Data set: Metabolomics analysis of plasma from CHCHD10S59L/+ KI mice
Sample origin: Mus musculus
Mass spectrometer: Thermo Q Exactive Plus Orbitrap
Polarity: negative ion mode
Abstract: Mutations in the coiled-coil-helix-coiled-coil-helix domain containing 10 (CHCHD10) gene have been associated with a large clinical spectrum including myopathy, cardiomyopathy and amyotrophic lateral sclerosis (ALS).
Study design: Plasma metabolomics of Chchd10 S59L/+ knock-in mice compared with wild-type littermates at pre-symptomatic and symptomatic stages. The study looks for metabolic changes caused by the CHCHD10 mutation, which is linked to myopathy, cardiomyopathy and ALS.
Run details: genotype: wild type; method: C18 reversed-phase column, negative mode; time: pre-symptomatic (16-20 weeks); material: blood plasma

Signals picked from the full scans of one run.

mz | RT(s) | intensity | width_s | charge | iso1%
199.072 | 94 | 2.0e5 | 6 | - | -
239.903 | 94 | 1.9e5 | 5 | - | -
348.142 | 94 | 1.3e5 | 9 | - | -
546.012 | 94 | 1.4e5 | 3 | - | -
217.046 | 94 | 3.0e5 | 13 | - | -
231.932 | 94 | 2.4e5 | 6 | - | -
190.928 | 95 | 1.3e5 | 3 | - | -
273.990 | 95 | 1.3e5 | 9 | - | -
460.923 | 95 | 6.8e5 | 7 | 1 | 22
368.010 | 95 | 8.1e5 | 30 | - | -
172.829 | 95 | 5.6e5 | 6 | - | -
196.885 | 95 | 3.7e5 | 10 | - | -
174.828 | 95 | 2.3e5 | 5 | - | -
255.060 | 95 | 1.4e5 | 2 | - | -
163.941 | 95 | 1.3e5 | 3 | - | -
118.926 | 96 | 4.7e5 | 7 | - | -
146.938 | 96 | 1.3e5 | 2 | - | -
99.924 | 96 | 7.7e5 | 3 | - | -
174.955 | 96 | 3.8e5 | 7 | - | -
118.932 | 96 | 2.0e5 | 23 | - | -
90.932 | 96 | 1.4e5 | 7 | - | -
71.012 | 96 | 7.0e5 | 6 | - | -
168.835 | 96 | 6.9e5 | 6 | - | -
272.958 | 96 | 1.8e5 | 3 | - | -
89.031 | 96 | 1.6e5 | 1 | - | -
89.015 | 96 | 1.6e5 | 1 | - | -
680.004 | 96 | 1.6e5 | 6 | - | -
216.854 | 96 | 2.6e5 | 9 | - | -
288.878 | 96 | 2.6e5 | 3 | - | -
290.875 | 96 | 2.4e5 | 3 | - | -
114.933 | 97 | 8.5e5 | 15 | - | -
250.952 | 97 | 4.8e5 | 4 | - | -
560.939 | 97 | 1.7e5 | 2 | - | -
233.931 | 97 | 1.4e5 | 8 | - | -
323.029 | 97 | 3.4e5 | 10 | - | -
61.987 | 97 | 2.8e5 | 16 | - | -
532.944 | 97 | 1.3e5 | 3 | - | -
116.984 | 97 | 1.3e5 | 2 | - | -
253.910 | 97 | 1.4e5 | 8 | - | -
298.974 | 98 | 2.5e5 | 3 | - | -
